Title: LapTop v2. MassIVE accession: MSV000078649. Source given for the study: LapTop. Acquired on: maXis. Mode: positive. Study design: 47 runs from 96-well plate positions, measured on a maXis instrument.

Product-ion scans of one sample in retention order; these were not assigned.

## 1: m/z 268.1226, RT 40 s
107.052, 118
111.020, 99
117.932, 91
119.033, 390
120.084, 104
127.978, 108
136.062, 999
137.046, 104
137.073, 349
138.068, 128
156.111, 144
161.072, 118
169.053, 108
169.097, 108
179.066, 135
206.971, 91
209.110, 96
250.138, 125

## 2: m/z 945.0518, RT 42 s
133.988, 728
215.090, 796
267.104, 678
277.049, 644
284.093, 948
284.120, 779
306.109, 660
473.972, 745
591.025, 999
614.513, 695
637.914, 779
658.050, 796
687.109, 745
689.932, 660
707.996, 847
772.572, 627
846.057, 711
923.242, 678

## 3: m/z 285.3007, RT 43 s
76.092, 72
114.983, 84
128.985, 72
135.031, 149
149.018, 72
150.044, 76
152.057, 999
153.063, 115
157.087, 83
163.072, 75
165.083, 132
181.046, 72
185.138, 77
202.880, 75
210.204, 72
227.011, 94
255.024, 72
283.146, 91

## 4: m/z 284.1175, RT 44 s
47.935, 126
90.997, 126
108.997, 104
109.052, 104
110.034, 176
117.067, 109
125.046, 128
131.008, 109
134.057, 133
135.030, 562
145.095, 102
152.058, 999
153.045, 107
163.006, 102
167.075, 116
172.013, 100
183.025, 152
219.128, 107

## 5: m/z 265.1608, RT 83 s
107.095, 577
124.071, 615
139.981, 577
152.964, 512
185.111, 512
189.093, 512
199.085, 640
205.084, 525
207.136, 653
210.158, 551
220.012, 704
221.010, 602
223.037, 525
223.869, 551
236.152, 666
247.137, 999
249.157, 679
263.118, 628

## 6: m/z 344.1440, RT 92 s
56.941, 126
85.879, 129
105.032, 205
123.941, 121
142.090, 124
144.910, 116
153.058, 395
154.065, 111
158.841, 124
163.073, 207
167.001, 129
169.060, 111
183.034, 116
183.100, 999
184.104, 202
185.016, 147
224.095, 139
311.115, 121

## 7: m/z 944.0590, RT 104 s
165.094, 684
183.098, 894
252.029, 754
256.016, 929
263.089, 789
279.035, 701
305.053, 719
451.111, 771
490.981, 684
501.156, 824
597.424, 859
605.505, 929
656.511, 876
683.408, 684
703.453, 999
743.116, 982
747.611, 806
925.885, 789

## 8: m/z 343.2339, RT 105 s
105.030, 150
106.902, 90
111.007, 83
125.065, 114
141.091, 65
146.191, 65
153.048, 65
155.040, 65
165.018, 70
165.086, 79
183.099, 999
183.236, 70
184.097, 76
186.972, 90
205.993, 76
233.987, 72
293.171, 67
327.175, 70

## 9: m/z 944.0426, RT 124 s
50.031, 858
107.963, 655
183.095, 577
362.688, 671
383.030, 593
411.043, 999
422.495, 609
498.983, 827
584.083, 593
677.085, 593
681.807, 577
694.981, 577
696.906, 593
701.623, 609
765.083, 765
896.990, 640
935.153, 671
942.360, 765

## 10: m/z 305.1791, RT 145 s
65.974, 134
94.041, 156
95.043, 148
122.037, 443
133.035, 148
137.061, 999
138.073, 175
141.072, 161
151.036, 148
153.068, 357
162.096, 137
165.076, 134
165.990, 137
181.064, 287
184.860, 132
196.094, 129
204.083, 140
224.954, 161

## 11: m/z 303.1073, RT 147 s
91.921, 141
94.039, 241
122.035, 815
123.050, 162
129.069, 230
133.025, 157
137.058, 999
138.063, 206
141.044, 160
151.053, 141
152.060, 317
153.072, 320
165.077, 171
168.053, 154
170.068, 235
181.063, 192
239.073, 141
253.093, 162

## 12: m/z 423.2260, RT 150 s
122.834, 91
139.041, 234
146.025, 104
205.082, 100
209.073, 89
221.122, 94
223.095, 999
225.049, 81
225.108, 747
226.113, 284
227.123, 97
234.102, 81
256.089, 84
257.009, 81
266.110, 84
291.085, 174
292.085, 92
357.075, 81

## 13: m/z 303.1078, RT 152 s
86.122, 92
94.039, 214
105.037, 156
106.984, 104
107.049, 84
122.036, 766
123.041, 151
126.093, 90
137.060, 999
142.073, 85
152.061, 164
153.069, 245
181.062, 168
181.084, 97
197.058, 136
197.081, 99
210.085, 92
213.088, 130

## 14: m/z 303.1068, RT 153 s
73.024, 100
88.114, 107
94.041, 295
105.032, 105
122.036, 999
123.042, 169
131.042, 97
133.034, 144
137.062, 747
151.043, 130
152.062, 183
153.070, 149
167.069, 130
169.067, 95
181.063, 134
210.066, 95
242.096, 140
259.114, 134

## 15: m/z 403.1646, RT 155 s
123.045, 403
139.041, 133
147.044, 390
149.062, 133
151.039, 999
159.074, 128
162.068, 120
173.058, 133
177.054, 133
184.076, 125
189.051, 213
193.042, 233
199.038, 133
220.130, 135
229.040, 133
303.085, 413
383.127, 130
401.170, 128

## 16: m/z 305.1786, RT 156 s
94.041, 256
105.033, 104
118.016, 88
122.036, 973
131.049, 99
137.061, 999
138.062, 112
141.068, 72
142.068, 67
152.063, 222
153.071, 112
165.030, 65
169.063, 149
170.075, 130
179.046, 88
181.066, 236
182.069, 74
205.069, 69

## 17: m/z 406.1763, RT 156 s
123.044, 378
123.070, 131
135.052, 125
139.038, 168
147.044, 131
151.038, 999
161.059, 193
163.038, 191
165.051, 151
167.071, 168
171.117, 119
181.046, 144
197.151, 125
289.191, 127
303.082, 399
304.096, 174
347.172, 195
353.148, 123

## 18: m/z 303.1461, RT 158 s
94.041, 287
122.037, 475
123.041, 48
134.038, 58
137.060, 999
138.065, 132
141.070, 64
152.063, 88
153.069, 269
169.065, 134
170.072, 56
181.066, 199
183.080, 71
197.061, 68
198.065, 79
213.092, 119
241.079, 52
242.085, 47

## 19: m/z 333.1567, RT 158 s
94.036, 160
106.041, 95
122.035, 319
123.044, 394
137.059, 850
139.054, 120
140.061, 94
151.039, 205
152.050, 113
153.071, 157
157.065, 101
165.069, 214
167.070, 999
169.063, 126
197.060, 136
211.073, 120
212.046, 146
213.056, 207

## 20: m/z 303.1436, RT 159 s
91.053, 64
94.041, 255
95.047, 83
122.036, 709
123.039, 115
129.069, 65
134.036, 60
137.060, 999
138.063, 85
152.061, 257
153.069, 196
155.065, 73
165.070, 56
169.066, 107
179.064, 56
181.065, 191
182.068, 113
197.059, 93

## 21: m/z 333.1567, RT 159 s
75.057, 153
106.046, 159
107.091, 150
122.035, 433
123.043, 164
124.050, 173
137.058, 642
151.036, 201
157.074, 161
167.070, 999
168.083, 204
169.081, 229
171.953, 153
181.067, 209
183.101, 243
223.072, 195
270.913, 159
288.086, 159

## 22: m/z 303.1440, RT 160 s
94.041, 194
121.061, 51
122.036, 543
123.042, 60
129.072, 48
137.060, 999
138.063, 140
141.070, 95
146.065, 44
152.062, 245
153.071, 123
168.062, 53
169.064, 78
170.071, 109
181.065, 129
197.062, 77
213.093, 48
241.081, 44

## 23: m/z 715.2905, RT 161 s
153.053, 255
206.065, 139
209.084, 143
209.873, 139
221.244, 141
257.048, 143
275.047, 153
296.089, 146
329.225, 143
365.122, 245
365.215, 141
366.136, 208
367.172, 309
369.117, 999
370.120, 225
371.122, 210
373.125, 195
577.150, 139

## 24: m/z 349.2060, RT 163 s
95.015, 162
110.035, 330
111.044, 115
125.023, 93
125.063, 534
129.069, 90
139.038, 442
153.055, 633
154.062, 641
155.035, 154
167.070, 141
178.048, 88
182.059, 90
185.082, 999
186.085, 102
196.053, 88
218.099, 86
347.161, 85

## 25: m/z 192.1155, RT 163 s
48.920, 576
96.056, 459
107.081, 387
108.083, 387
109.030, 414
121.064, 531
122.060, 477
134.063, 783
135.001, 522
135.046, 468
145.092, 396
148.078, 477
150.094, 999
151.072, 387
152.063, 882
164.066, 432
165.877, 540
179.038, 495

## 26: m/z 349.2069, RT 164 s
93.040, 99
94.057, 101
95.014, 93
110.036, 365
111.044, 174
111.064, 96
121.899, 93
125.060, 587
126.066, 298
127.040, 90
139.040, 474
140.046, 144
153.055, 999
154.063, 709
155.037, 249
170.059, 300
185.080, 765
221.081, 143

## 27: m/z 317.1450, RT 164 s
135.044, 197
139.038, 334
151.042, 322
152.044, 200
163.042, 208
167.068, 292
170.058, 205
178.061, 248
179.035, 607
182.057, 999
189.055, 230
192.076, 203
194.058, 616
197.082, 208
205.046, 340
208.073, 183
209.084, 203
233.043, 264

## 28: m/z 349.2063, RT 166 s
95.012, 117
110.036, 221
115.034, 142
123.044, 117
125.061, 235
139.039, 306
149.018, 117
149.047, 126
153.053, 999
153.097, 124
154.063, 547
158.924, 115
163.074, 122
165.092, 126
171.062, 179
185.080, 943
221.957, 135
334.169, 122

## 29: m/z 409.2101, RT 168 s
109.032, 608
114.960, 317
124.041, 407
136.061, 735
145.059, 307
153.028, 312
167.073, 323
178.077, 455
209.080, 323
222.082, 307
225.109, 449
241.140, 402
276.144, 360
278.159, 999
396.068, 338
406.196, 486
407.184, 566
407.215, 370

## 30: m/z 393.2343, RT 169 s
107.087, 684
111.018, 821
128.059, 753
131.094, 684
138.055, 972
149.021, 684
151.041, 999
171.101, 630
179.071, 780
181.060, 630
192.938, 657
208.105, 698
209.080, 657
211.076, 644
212.016, 657
219.078, 671
300.861, 739
355.244, 671

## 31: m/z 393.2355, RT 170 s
119.049, 940
123.043, 415
123.079, 429
125.059, 370
135.964, 392
142.035, 385
151.046, 999
173.058, 377
176.103, 400
179.037, 444
191.122, 385
198.079, 400
218.067, 451
228.018, 377
233.990, 392
251.029, 377
263.138, 444
391.190, 377

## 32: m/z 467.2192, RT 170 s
120.082, 504
129.015, 486
136.067, 532
161.807, 495
174.101, 486
185.044, 843
185.079, 522
188.990, 522
193.060, 550
209.085, 696
241.139, 669
251.122, 513
271.136, 532
279.121, 614
280.121, 788
281.132, 779
283.151, 999
336.156, 513

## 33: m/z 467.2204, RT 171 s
158.065, 308
159.082, 308
181.048, 438
195.094, 329
201.139, 302
209.077, 313
241.128, 313
249.104, 427
252.025, 324
263.112, 302
267.151, 421
269.139, 302
279.126, 308
281.134, 999
283.152, 529
284.160, 329
392.148, 308
449.171, 335

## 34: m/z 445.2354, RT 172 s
105.068, 179
117.073, 179
119.084, 221
131.087, 292
133.063, 175
145.099, 274
147.081, 352
159.119, 370
173.137, 176
175.078, 202
183.115, 228
187.111, 212
189.089, 228
193.088, 383
199.113, 198
247.134, 225
265.143, 999
266.147, 329

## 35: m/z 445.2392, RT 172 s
119.084, 314
121.064, 279
145.098, 332
147.082, 404
156.096, 281
159.082, 362
159.116, 378
167.072, 321
172.089, 464
175.076, 473
176.079, 279
183.119, 369
187.114, 505
193.088, 411
211.110, 358
229.121, 362
247.132, 346
265.144, 999

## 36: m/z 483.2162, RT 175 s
137.061, 540
158.073, 218
161.048, 280
165.068, 276
166.074, 218
171.060, 233
182.069, 237
221.868, 237
254.104, 245
257.118, 260
265.085, 432
267.157, 319
281.133, 365
283.151, 350
297.109, 284
317.107, 229
467.832, 264
481.263, 999

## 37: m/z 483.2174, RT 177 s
116.030, 133
184.057, 137
195.086, 131
213.077, 148
217.110, 137
221.062, 217
223.071, 135
241.142, 143
249.147, 133
265.089, 194
265.148, 150
267.156, 160
281.140, 158
283.154, 230
285.109, 173
297.162, 175
298.142, 128
481.260, 999

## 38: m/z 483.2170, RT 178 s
107.049, 250
121.061, 142
137.059, 616
139.039, 133
153.053, 221
163.039, 168
173.057, 146
223.072, 149
225.105, 171
227.063, 184
267.154, 195
279.097, 142
283.147, 263
297.113, 142
315.128, 235
335.098, 168
367.109, 120
481.262, 999

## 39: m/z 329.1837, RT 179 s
103.053, 53
107.049, 999
115.054, 100
117.070, 60
121.066, 65
131.048, 158
137.059, 71
143.048, 51
144.056, 239
145.065, 283
147.043, 62
147.080, 50
149.059, 70
157.065, 67
163.077, 53
173.060, 345
181.064, 48
185.095, 93

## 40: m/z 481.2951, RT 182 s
103.053, 189
122.039, 186
137.060, 999
138.063, 290
147.044, 195
191.105, 316
194.071, 310
195.075, 206
211.075, 219
225.085, 238
237.093, 264
239.124, 204
252.076, 189
265.084, 572
267.157, 412
282.090, 197
285.112, 195
297.110, 306

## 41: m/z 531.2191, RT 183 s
137.059, 604
140.150, 418
163.046, 465
167.073, 999
198.031, 434
203.050, 999
227.124, 426
245.103, 426
271.098, 643
276.083, 434
276.109, 705
281.160, 728
282.138, 705
283.151, 558
301.121, 465
309.074, 550
317.085, 759
323.198, 596

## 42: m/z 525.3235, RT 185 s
129.067, 278
137.058, 293
151.039, 440
167.072, 308
174.067, 350
181.052, 495
187.076, 241
189.092, 353
219.100, 999
220.106, 202
225.102, 205
265.141, 259
267.154, 266
281.138, 564
284.162, 214
289.146, 226
293.137, 302
307.154, 253

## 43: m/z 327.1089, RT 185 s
98.974, 117
115.152, 147
119.050, 266
121.028, 123
123.042, 211
147.046, 663
147.988, 123
161.057, 127
163.040, 123
175.037, 999
176.044, 190
189.057, 422
205.050, 225
281.078, 174
298.122, 125
310.193, 133
325.164, 166
325.207, 178

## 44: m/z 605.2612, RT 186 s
131.044, 495
151.038, 895
205.121, 556
211.002, 625
250.116, 495
267.155, 608
299.092, 495
299.143, 556
309.128, 999
322.119, 530
334.132, 547
335.157, 616
353.172, 582
363.182, 556
395.146, 886
397.121, 556
431.139, 486
590.186, 599

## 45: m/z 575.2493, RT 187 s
122.097, 239
160.999, 255
167.071, 999
181.046, 683
209.127, 267
229.014, 372
231.050, 376
234.096, 247
248.029, 271
249.064, 275
249.116, 344
257.043, 267
279.136, 295
287.059, 619
335.154, 303
384.120, 364
403.107, 465
403.134, 287

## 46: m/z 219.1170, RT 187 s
103.053, 351
115.054, 821
116.062, 516
127.053, 311
128.062, 999
129.070, 231
131.049, 723
141.071, 630
145.064, 489
146.074, 306
157.064, 271
158.071, 555
159.045, 279
161.097, 220
174.067, 842
185.059, 229
186.068, 260
189.090, 372

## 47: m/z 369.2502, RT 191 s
121.067, 193
136.050, 464
144.057, 184
148.050, 894
149.056, 543
162.064, 237
174.069, 254
179.087, 175
218.128, 996
219.133, 269
225.084, 210
235.088, 225
236.139, 999
237.141, 500
271.051, 196
272.132, 178
351.214, 429
367.208, 602

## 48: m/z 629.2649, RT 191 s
149.061, 203
151.040, 349
181.051, 999
192.039, 184
205.047, 540
220.018, 176
265.080, 192
313.100, 181
333.144, 176
339.139, 214
351.211, 225
367.205, 280
368.173, 351
369.222, 376
389.133, 189
431.146, 178
471.179, 239
627.315, 252

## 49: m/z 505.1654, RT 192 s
119.081, 286
137.058, 633
151.044, 291
162.022, 286
169.045, 377
178.037, 291
181.054, 552
191.139, 392
221.084, 316
249.108, 397
251.126, 512
265.142, 999
266.154, 377
267.158, 613
277.101, 653
307.091, 291
365.091, 462
370.038, 296

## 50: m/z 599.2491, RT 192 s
151.039, 305
167.070, 507
192.041, 262
205.049, 999
206.054, 282
225.082, 220
233.083, 407
267.156, 295
282.089, 262
337.110, 202
337.160, 247
339.177, 280
341.101, 212
341.193, 295
353.197, 195
387.142, 222
403.143, 190
417.151, 300

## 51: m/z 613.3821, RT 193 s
165.053, 362
167.074, 362
181.047, 800
252.085, 362
267.156, 362
282.106, 321
285.101, 312
307.158, 348
322.091, 407
351.175, 529
352.173, 366
353.186, 999
354.199, 529
355.207, 407
356.200, 321
367.173, 434
367.206, 335
369.221, 615

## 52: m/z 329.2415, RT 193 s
107.049, 414
128.061, 355
129.070, 378
130.094, 383
146.037, 308
152.059, 336
155.108, 627
165.069, 999
166.074, 481
167.083, 409
169.064, 361
175.122, 378
178.076, 395
181.065, 848
182.072, 327
197.058, 403
211.072, 422
227.071, 526

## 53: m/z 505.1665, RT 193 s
105.092, 118
151.037, 99
162.031, 173
177.089, 137
181.049, 227
234.089, 123
247.080, 121
255.974, 104
261.110, 135
263.129, 102
265.106, 130
265.143, 242
267.155, 999
272.067, 107
329.100, 145
365.082, 123
383.139, 100
503.255, 128

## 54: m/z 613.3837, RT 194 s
151.041, 348
167.070, 366
181.051, 962
214.074, 234
267.156, 999
268.159, 253
290.142, 264
301.103, 238
325.193, 351
339.174, 256
351.214, 505
353.189, 432
361.194, 286
368.232, 333
369.134, 337
369.225, 366
370.118, 264
567.308, 241

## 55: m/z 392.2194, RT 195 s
119.040, 49
123.042, 113
133.063, 54
137.057, 75
140.049, 47
151.072, 84
160.062, 238
162.068, 53
172.062, 303
173.069, 118
177.092, 72
181.043, 78
188.055, 78
189.065, 106
199.083, 64
242.141, 81
260.152, 999
261.154, 249

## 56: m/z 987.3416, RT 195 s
151.037, 25
162.029, 28
163.035, 20
167.067, 21
181.051, 78
261.151, 30
475.115, 22
505.131, 999
506.134, 250
507.138, 102
508.140, 20
533.164, 21
537.176, 29

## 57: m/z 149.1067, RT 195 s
50.548, 59
54.441, 65
58.630, 61
85.500, 68
95.768, 63
97.329, 75
106.916, 87
107.050, 999
107.697, 87
108.052, 96

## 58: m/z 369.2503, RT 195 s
108.083, 278
120.036, 243
135.044, 239
149.050, 243
151.079, 343
159.099, 274
164.097, 239
169.046, 261
181.088, 278
185.119, 543
207.096, 478
218.075, 291
276.744, 308
295.976, 243
305.042, 326
349.203, 321
351.210, 334
367.209, 999

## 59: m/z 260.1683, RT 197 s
46.063, 62
104.107, 65
119.036, 156
122.863, 69
140.089, 63
141.995, 63
145.026, 85
145.050, 122
157.995, 62
160.061, 999
161.050, 162
172.062, 327
173.072, 210
182.105, 136
186.078, 178
188.057, 282
189.065, 241
200.097, 112

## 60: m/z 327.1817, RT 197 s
91.058, 266
99.079, 206
103.056, 303
105.069, 318
107.051, 183
115.053, 252
122.038, 753
135.079, 252
136.048, 180
137.060, 999
144.058, 329
160.054, 200
161.057, 238
163.073, 716
171.085, 238
174.061, 189
177.088, 220
263.102, 192
